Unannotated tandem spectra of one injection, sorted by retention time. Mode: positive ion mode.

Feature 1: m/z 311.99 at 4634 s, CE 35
TOP, over 70% at m/z 283.85 311.96.
HIGH, 30 to 70% at m/z 246.02 269.92.
MID, 10 to 30% at m/z 203.92 248.01.
LOW, up to 10% at m/z 205.99 210.03 210.99 246.93 248.82 267.03 271.03 276.01 284.95 293.97 295.06.

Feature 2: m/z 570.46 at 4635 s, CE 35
TOP, over 70% at m/z 371.12.
HIGH, 30 to 70% at m/z 553.01.
LOW, up to 10% at m/z 177.07 265.08 541.22 541.86 561.95.

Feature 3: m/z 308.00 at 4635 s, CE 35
TOP, over 70% at m/z 279.86 307.90.
HIGH, 30 to 70% at m/z 243.89 265.90.
MID, 10 to 30% at m/z 201.88.
LOW, up to 10% at m/z 174.94 207.98 209.01 244.96 290.02.

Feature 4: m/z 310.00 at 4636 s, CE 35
TOP, over 70% at m/z 281.91 309.86.
HIGH, 30 to 70% at m/z 245.96 267.94.
MID, 10 to 30% at m/z 243.93.
LOW, up to 10% at m/z 176.89 201.95 203.98 207.95 208.91 245.07 246.92 292.24.

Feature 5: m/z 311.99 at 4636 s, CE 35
TOP, over 70% at m/z 283.94 311.96.
HIGH, 30 to 70% at m/z 245.97 269.92.
MID, 10 to 30% at m/z 247.95 293.95.
LOW, up to 10% at m/z 114.00 176.74 203.92 205.79 210.97 227.06 241.68 246.95 265.89 270.97 284.98 295.04.

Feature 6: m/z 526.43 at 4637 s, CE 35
TOP, over 70% at m/z 327.12.
HIGH, 30 to 70% at m/z 509.02.

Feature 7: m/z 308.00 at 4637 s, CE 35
TOP, over 70% at m/z 279.88 307.91.
HIGH, 30 to 70% at m/z 243.87 265.89.
MID, 10 to 30% at m/z 201.86.
LOW, up to 10% at m/z 174.97 207.97 208.98 244.92 290.08.

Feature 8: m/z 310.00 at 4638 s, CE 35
TOP, over 70% at m/z 281.88 309.90.
HIGH, 30 to 70% at m/z 245.87 267.83.
MID, 10 to 30% at m/z 243.90.
LOW, up to 10% at m/z 201.86 203.84 207.99 209.03 246.98 292.19.

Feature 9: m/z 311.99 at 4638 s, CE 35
TOP, over 70% at m/z 283.89 311.84.
HIGH, 30 to 70% at m/z 245.99 269.93.
MID, 10 to 30% at m/z 248.00 294.13.
LOW, up to 10% at m/z 114.15 176.92 203.90 205.93 211.07 247.07 252.08 254.05 267.04 295.15.

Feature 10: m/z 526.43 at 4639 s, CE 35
TOP, over 70% at m/z 327.12.
HIGH, 30 to 70% at m/z 509.05.
LOW, up to 10% at m/z 508.43.

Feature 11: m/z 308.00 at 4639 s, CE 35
TOP, over 70% at m/z 279.95 307.93.
HIGH, 30 to 70% at m/z 243.92 265.93.
MID, 10 to 30% at m/z 201.93.
LOW, up to 10% at m/z 174.95 208.01 208.97 245.04 290.04.

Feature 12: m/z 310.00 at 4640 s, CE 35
TOP, over 70% at m/z 281.92 309.91.
HIGH, 30 to 70% at m/z 245.96 267.88.
MID, 10 to 30% at m/z 243.98.
LOW, up to 10% at m/z 201.98 203.93 207.97 208.99 245.16 247.04 292.08.

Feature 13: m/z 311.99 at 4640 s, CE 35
TOP, over 70% at m/z 283.89 312.05.
HIGH, 30 to 70% at m/z 245.91 269.87.
MID, 10 to 30% at m/z 203.82 248.01 294.12.
LOW, up to 10% at m/z 205.44 207.84 209.10 209.95 247.10 266.08 270.80 275.98 285.14 295.13.

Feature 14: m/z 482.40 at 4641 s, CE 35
TOP, over 70% at m/z 283.10 465.15.
MID, 10 to 30% at m/z 464.47.

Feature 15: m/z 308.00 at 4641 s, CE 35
TOP, over 70% at m/z 279.85 307.88.
HIGH, 30 to 70% at m/z 243.92 265.81.
MID, 10 to 30% at m/z 201.87.
LOW, up to 10% at m/z 174.83 179.96 208.03 208.93 244.91 280.95 290.05.

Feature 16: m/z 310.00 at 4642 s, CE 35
TOP, over 70% at m/z 281.88 309.97.
HIGH, 30 to 70% at m/z 245.85 267.83.
MID, 10 to 30% at m/z 243.92.
LOW, up to 10% at m/z 201.79 203.85 207.92 208.95 246.98 291.70 292.34.

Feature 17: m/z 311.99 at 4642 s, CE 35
TOP, over 70% at m/z 283.88 311.96.
HIGH, 30 to 70% at m/z 245.90 269.96.
MID, 10 to 30% at m/z 247.96 294.03.
LOW, up to 10% at m/z 203.96 205.97 209.07 209.97 211.00 246.86 248.94 252.12 266.09 267.01 276.11 284.93.

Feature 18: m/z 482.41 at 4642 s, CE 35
TOP, over 70% at m/z 283.03 465.11.
MID, 10 to 30% at m/z 464.41.

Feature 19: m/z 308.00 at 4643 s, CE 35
TOP, over 70% at m/z 279.88 307.95.
HIGH, 30 to 70% at m/z 243.93 265.87.
MID, 10 to 30% at m/z 201.85.
LOW, up to 10% at m/z 174.96 207.96 208.94 245.02 281.09 290.09.

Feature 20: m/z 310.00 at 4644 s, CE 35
TOP, over 70% at m/z 281.87 309.90.
HIGH, 30 to 70% at m/z 245.87 267.91.
MID, 10 to 30% at m/z 243.92.
LOW, up to 10% at m/z 176.96 201.97 203.84 207.94 209.02 246.86 292.15.

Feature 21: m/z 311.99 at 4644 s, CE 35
TOP, over 70% at m/z 283.96 311.96.
HIGH, 30 to 70% at m/z 245.94 269.77.
MID, 10 to 30% at m/z 247.91.
LOW, up to 10% at m/z 176.96 203.97 205.70 209.02 217.93 246.92 249.05 254.11 267.02 284.84 294.03 295.04.

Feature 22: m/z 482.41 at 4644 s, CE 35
TOP, over 70% at m/z 283.08 464.98.

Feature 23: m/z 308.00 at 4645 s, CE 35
TOP, over 70% at m/z 279.92 307.92.
HIGH, 30 to 70% at m/z 243.88 265.85.
MID, 10 to 30% at m/z 201.91.
LOW, up to 10% at m/z 174.91 207.96 209.07 223.00 245.07 290.04.

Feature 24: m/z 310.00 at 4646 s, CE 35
TOP, over 70% at m/z 281.89 309.92.
HIGH, 30 to 70% at m/z 245.87 267.87.
MID, 10 to 30% at m/z 243.93.
LOW, up to 10% at m/z 201.88 203.83 208.02 208.97 246.98 292.18.

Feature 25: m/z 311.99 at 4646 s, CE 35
TOP, over 70% at m/z 283.87 311.93.
HIGH, 30 to 70% at m/z 245.94 269.87.
MID, 10 to 30% at m/z 248.04 294.20.
LOW, up to 10% at m/z 113.87 178.90 203.83 205.80 210.07 211.06 247.25 267.12 270.78 284.94 293.47 295.06.

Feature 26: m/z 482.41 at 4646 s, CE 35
TOP, over 70% at m/z 283.03 464.95.

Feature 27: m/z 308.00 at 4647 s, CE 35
TOP, over 70% at m/z 279.88 307.91.
HIGH, 30 to 70% at m/z 243.91 265.89.
MID, 10 to 30% at m/z 201.87 245.04.
LOW, up to 10% at m/z 174.92 207.92 209.06 280.94 290.03.

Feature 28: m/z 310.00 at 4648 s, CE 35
TOP, over 70% at m/z 281.87 309.91.
HIGH, 30 to 70% at m/z 245.97 267.88.
MID, 10 to 30% at m/z 243.89.
LOW, up to 10% at m/z 201.81 203.91 207.98 208.99 210.08 245.19 246.95 292.08.

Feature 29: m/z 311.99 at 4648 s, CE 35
TOP, over 70% at m/z 283.82 311.88.
HIGH, 30 to 70% at m/z 245.89 269.84.
MID, 10 to 30% at m/z 247.95 294.02.
LOW, up to 10% at m/z 114.06 200.18 203.78 206.07 207.76 210.01 211.02 246.94 248.89 270.91 284.99 295.11.

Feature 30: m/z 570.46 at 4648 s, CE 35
TOP, over 70% at m/z 371.10.
HIGH, 30 to 70% at m/z 553.14.
MID, 10 to 30% at m/z 541.43.
LOW, up to 10% at m/z 552.41.

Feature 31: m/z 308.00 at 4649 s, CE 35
TOP, over 70% at m/z 279.89 307.86.
HIGH, 30 to 70% at m/z 243.97 265.85.
MID, 10 to 30% at m/z 201.91.
LOW, up to 10% at m/z 174.77 207.99 209.10 245.02 280.92 290.07.

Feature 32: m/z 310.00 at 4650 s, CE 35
TOP, over 70% at m/z 282.00 309.89.
HIGH, 30 to 70% at m/z 245.96 267.93.
MID, 10 to 30% at m/z 244.00.
LOW, up to 10% at m/z 201.91 203.82 207.99 208.94 244.94 247.12 292.08.

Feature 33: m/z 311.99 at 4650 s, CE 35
TOP, over 70% at m/z 283.92 311.89.
HIGH, 30 to 70% at m/z 247.94 269.78.
MID, 10 to 30% at m/z 245.84 293.96.
LOW, up to 10% at m/z 176.90 203.92 205.69 211.04 226.81 246.86 248.82 251.97 254.03 265.97 267.07 295.04.

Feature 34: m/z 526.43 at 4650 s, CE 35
TOP, over 70% at m/z 327.07.
HIGH, 30 to 70% at m/z 508.99.

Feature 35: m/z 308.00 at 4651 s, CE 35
TOP, over 70% at m/z 279.90 307.90.
HIGH, 30 to 70% at m/z 243.94 265.89.
MID, 10 to 30% at m/z 201.94.
LOW, up to 10% at m/z 174.94 208.01 209.02 245.00 280.98 290.00.

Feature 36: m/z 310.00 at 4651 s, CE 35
TOP, over 70% at m/z 281.89 309.89.
HIGH, 30 to 70% at m/z 245.96 267.85.
MID, 10 to 30% at m/z 243.94.
LOW, up to 10% at m/z 201.95 203.87 208.01 209.00 244.97 246.96 291.97.

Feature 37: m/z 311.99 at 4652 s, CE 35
TOP, over 70% at m/z 283.94 311.92.
HIGH, 30 to 70% at m/z 246.02 269.87.
MID, 10 to 30% at m/z 247.95 294.17.
LOW, up to 10% at m/z 176.85 178.98 203.91 205.86 209.95 246.97 252.01 265.95 271.05 276.12 281.31 294.94.

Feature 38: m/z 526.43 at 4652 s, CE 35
TOP, over 70% at m/z 327.13.
HIGH, 30 to 70% at m/z 509.04.
LOW, up to 10% at m/z 508.42.

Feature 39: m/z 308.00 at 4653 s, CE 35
TOP, over 70% at m/z 279.86 307.93.
HIGH, 30 to 70% at m/z 243.89 265.83.
MID, 10 to 30% at m/z 201.88.
LOW, up to 10% at m/z 174.70 179.99 207.97 209.02 245.01 280.98 290.10.

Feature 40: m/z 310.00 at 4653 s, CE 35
TOP, over 70% at m/z 281.89 309.91.
HIGH, 30 to 70% at m/z 245.97 267.75.
MID, 10 to 30% at m/z 243.98.
LOW, up to 10% at m/z 201.78 203.96 207.96 209.00 245.19 247.00 292.16.

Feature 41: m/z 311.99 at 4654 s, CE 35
TOP, over 70% at m/z 283.90 311.96.
HIGH, 30 to 70% at m/z 245.88 269.82.
MID, 10 to 30% at m/z 203.95 247.94 293.99.
LOW, up to 10% at m/z 113.84 205.97 209.00 209.91 210.82 246.94 249.05 270.93 276.07 294.98.

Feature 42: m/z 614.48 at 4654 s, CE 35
TOP, over 70% at m/z 415.12.
MID, 10 to 30% at m/z 597.16.
LOW, up to 10% at m/z 371.23 448.29 449.20 596.48.

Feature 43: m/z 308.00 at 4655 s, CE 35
TOP, over 70% at m/z 279.92 307.96.
HIGH, 30 to 70% at m/z 243.94 265.87.
MID, 10 to 30% at m/z 201.88.
LOW, up to 10% at m/z 174.92 207.91 209.02 245.03 280.94 289.98.

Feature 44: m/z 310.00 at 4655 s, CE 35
TOP, over 70% at m/z 281.93 309.87.
HIGH, 30 to 70% at m/z 246.01 267.84.
MID, 10 to 30% at m/z 203.95 243.99.
LOW, up to 10% at m/z 201.86 207.92 208.87 245.36 246.91 292.04.

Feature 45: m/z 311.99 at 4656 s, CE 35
TOP, over 70% at m/z 283.87.
HIGH, 30 to 70% at m/z 269.83 311.94.
MID, 10 to 30% at m/z 245.94 247.97 293.96.
LOW, up to 10% at m/z 176.97 203.91 205.81 210.09 211.05 246.91 248.96 266.14 270.95 284.94 295.03.

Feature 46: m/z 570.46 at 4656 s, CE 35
TOP, over 70% at m/z 371.16.
MID, 10 to 30% at m/z 541.41 553.14.
LOW, up to 10% at m/z 265.06 552.31 561.45.

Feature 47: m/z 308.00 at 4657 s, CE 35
TOP, over 70% at m/z 279.92 307.92.
HIGH, 30 to 70% at m/z 243.96 265.86.
MID, 10 to 30% at m/z 201.95.
LOW, up to 10% at m/z 174.93 180.00 207.99 208.99 244.88 280.91 290.07.

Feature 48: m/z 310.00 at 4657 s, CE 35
TOP, over 70% at m/z 281.91 309.84.
HIGH, 30 to 70% at m/z 245.97 267.86.
MID, 10 to 30% at m/z 203.94 243.97.
LOW, up to 10% at m/z 176.85 201.83 207.96 208.91 210.05 244.97 246.96 292.09.

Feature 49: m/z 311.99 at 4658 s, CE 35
TOP, over 70% at m/z 283.86 311.93.
HIGH, 30 to 70% at m/z 246.05 269.80.
MID, 10 to 30% at m/z 203.78 247.93.
LOW, up to 10% at m/z 113.96 205.90 209.95 210.92 246.88 248.94 254.02 267.05 270.95 284.98 294.14 295.01.

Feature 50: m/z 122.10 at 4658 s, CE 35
TOP, over 70% at m/z 121.87.
LOW, up to 10% at m/z 100.94 113.46.

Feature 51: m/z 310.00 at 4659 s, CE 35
TOP, over 70% at m/z 281.88 309.88.
HIGH, 30 to 70% at m/z 245.92 267.88.
MID, 10 to 30% at m/z 243.94.
LOW, up to 10% at m/z 201.90 203.96 208.01 209.10 244.91 246.94 292.15.

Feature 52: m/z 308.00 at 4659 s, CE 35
TOP, over 70% at m/z 279.87 307.90.
HIGH, 30 to 70% at m/z 243.92 265.82.
MID, 10 to 30% at m/z 201.82.
LOW, up to 10% at m/z 174.85 207.89 208.97 245.00 290.03.

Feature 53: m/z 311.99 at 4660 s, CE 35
TOP, over 70% at m/z 283.87 311.95.
HIGH, 30 to 70% at m/z 245.96 269.80.
MID, 10 to 30% at m/z 247.95 294.00.
LOW, up to 10% at m/z 177.10 204.09 209.97 210.93 247.02 267.03 276.10 294.94.

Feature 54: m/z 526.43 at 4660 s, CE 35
TOP, over 70% at m/z 327.17.
HIGH, 30 to 70% at m/z 508.95.
LOW, up to 10% at m/z 413.96.

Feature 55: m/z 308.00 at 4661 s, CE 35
TOP, over 70% at m/z 279.88 307.93.
HIGH, 30 to 70% at m/z 243.95 265.84.
MID, 10 to 30% at m/z 201.92.
LOW, up to 10% at m/z 174.98 207.99 209.01 245.01 281.00 289.96.

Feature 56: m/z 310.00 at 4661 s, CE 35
TOP, over 70% at m/z 281.85 309.90.
HIGH, 30 to 70% at m/z 245.97 267.83.
MID, 10 to 30% at m/z 243.91.
LOW, up to 10% at m/z 201.92 203.94 207.96 208.98 210.09 245.17 247.03 292.32.

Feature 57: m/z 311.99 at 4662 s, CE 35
TOP, over 70% at m/z 283.95 312.04.
HIGH, 30 to 70% at m/z 246.00 269.80.
MID, 10 to 30% at m/z 203.84 247.99.
LOW, up to 10% at m/z 114.02 205.85 208.95 210.98 246.92 248.98 266.11 270.83 281.06 284.96 294.17 295.03.

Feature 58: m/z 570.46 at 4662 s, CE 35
TOP, over 70% at m/z 371.12.
HIGH, 30 to 70% at m/z 553.07.
MID, 10 to 30% at m/z 541.50.
LOW, up to 10% at m/z 176.93 561.58.

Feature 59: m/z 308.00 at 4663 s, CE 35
TOP, over 70% at m/z 279.88 307.88.
HIGH, 30 to 70% at m/z 243.94 265.76.
MID, 10 to 30% at m/z 201.91.
LOW, up to 10% at m/z 174.98 180.02 207.99 208.95 222.80 244.96 280.99 290.09.

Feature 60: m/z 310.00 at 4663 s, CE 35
TOP, over 70% at m/z 281.88 309.94.
HIGH, 30 to 70% at m/z 245.98 267.86.
MID, 10 to 30% at m/z 243.89.
LOW, up to 10% at m/z 176.86 201.88 203.84 207.93 209.03 245.19 246.91 292.08.

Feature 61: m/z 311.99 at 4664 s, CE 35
TOP, over 70% at m/z 283.84 311.98.
HIGH, 30 to 70% at m/z 245.97 269.85.
MID, 10 to 30% at m/z 247.96 294.03.
LOW, up to 10% at m/z 113.93 203.94 205.94 209.00 209.85 211.00 247.16 249.08 266.21 270.90 284.94 295.16.

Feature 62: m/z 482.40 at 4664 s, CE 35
TOP, over 70% at m/z 283.09 464.95.

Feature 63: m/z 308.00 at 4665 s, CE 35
TOP, over 70% at m/z 279.89 307.94.
HIGH, 30 to 70% at m/z 243.88 265.82.
MID, 10 to 30% at m/z 201.90.
LOW, up to 10% at m/z 207.91 209.01 245.01 280.86 290.00.

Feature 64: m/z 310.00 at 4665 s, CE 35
TOP, over 70% at m/z 281.93 309.90.
HIGH, 30 to 70% at m/z 245.94 267.83.
MID, 10 to 30% at m/z 243.95.
LOW, up to 10% at m/z 176.93 201.93 203.81 207.88 208.96 209.90 247.00 292.04.

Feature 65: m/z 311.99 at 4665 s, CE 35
TOP, over 70% at m/z 283.93 311.95.
HIGH, 30 to 70% at m/z 245.91 269.83.
MID, 10 to 30% at m/z 203.96 248.01 294.05.
LOW, up to 10% at m/z 114.05 176.93 205.91 209.99 210.95 222.10 247.15 248.99 267.32 270.94 294.95.

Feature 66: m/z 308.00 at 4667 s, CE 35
TOP, over 70% at m/z 279.89 307.95.
HIGH, 30 to 70% at m/z 243.93 265.77.
MID, 10 to 30% at m/z 201.87.
LOW, up to 10% at m/z 174.87 207.97 209.06 244.99 290.17.

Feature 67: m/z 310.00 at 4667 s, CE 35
TOP, over 70% at m/z 281.92 309.95.
HIGH, 30 to 70% at m/z 245.98 267.86.
MID, 10 to 30% at m/z 243.93.
LOW, up to 10% at m/z 201.93 203.96 207.98 208.92 245.21 247.06 292.03.

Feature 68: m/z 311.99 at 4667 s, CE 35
TOP, over 70% at m/z 283.86 311.99.
HIGH, 30 to 70% at m/z 246.02 269.86.
MID, 10 to 30% at m/z 247.39 248.13 293.93.
LOW, up to 10% at m/z 114.11 176.77 203.84 205.82 211.01 235.19 270.90 276.31 280.91 284.97 295.01.

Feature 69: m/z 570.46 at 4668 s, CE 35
TOP, over 70% at m/z 371.10.
MID, 10 to 30% at m/z 541.51 553.02.
LOW, up to 10% at m/z 176.97 283.09 552.31.

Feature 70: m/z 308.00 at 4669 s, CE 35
TOP, over 70% at m/z 279.90 307.90.
HIGH, 30 to 70% at m/z 243.95 265.89.
MID, 10 to 30% at m/z 201.83.
LOW, up to 10% at m/z 175.03 180.06 208.03 209.03 244.99 290.15.

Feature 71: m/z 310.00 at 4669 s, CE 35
TOP, over 70% at m/z 281.86 309.96.
HIGH, 30 to 70% at m/z 245.92 267.83.
MID, 10 to 30% at m/z 243.97.
LOW, up to 10% at m/z 201.99 203.82 207.98 209.00 245.20 246.97 292.04.

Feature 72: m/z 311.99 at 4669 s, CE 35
TOP, over 70% at m/z 283.86 311.92.
HIGH, 30 to 70% at m/z 245.93 269.84.
MID, 10 to 30% at m/z 203.94 248.06 294.02.
LOW, up to 10% at m/z 113.86 176.85 179.12 205.95 211.01 247.18 276.17 284.67 295.09.

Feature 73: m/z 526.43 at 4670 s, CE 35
TOP, over 70% at m/z 327.23.
HIGH, 30 to 70% at m/z 508.99.
LOW, up to 10% at m/z 414.21.

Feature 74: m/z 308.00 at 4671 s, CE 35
TOP, over 70% at m/z 279.89 307.90.
HIGH, 30 to 70% at m/z 243.90 265.86.
MID, 10 to 30% at m/z 201.94.
LOW, up to 10% at m/z 174.98 207.95 209.03 244.87 281.05 289.94.

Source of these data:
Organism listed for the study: Solanum lycopersicum
Mass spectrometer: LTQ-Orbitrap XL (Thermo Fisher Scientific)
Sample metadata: tissue: fruit; isolate: KTP001; dev stage: stage 2 fruit; organism: Solanum lycopersicum
Dataset: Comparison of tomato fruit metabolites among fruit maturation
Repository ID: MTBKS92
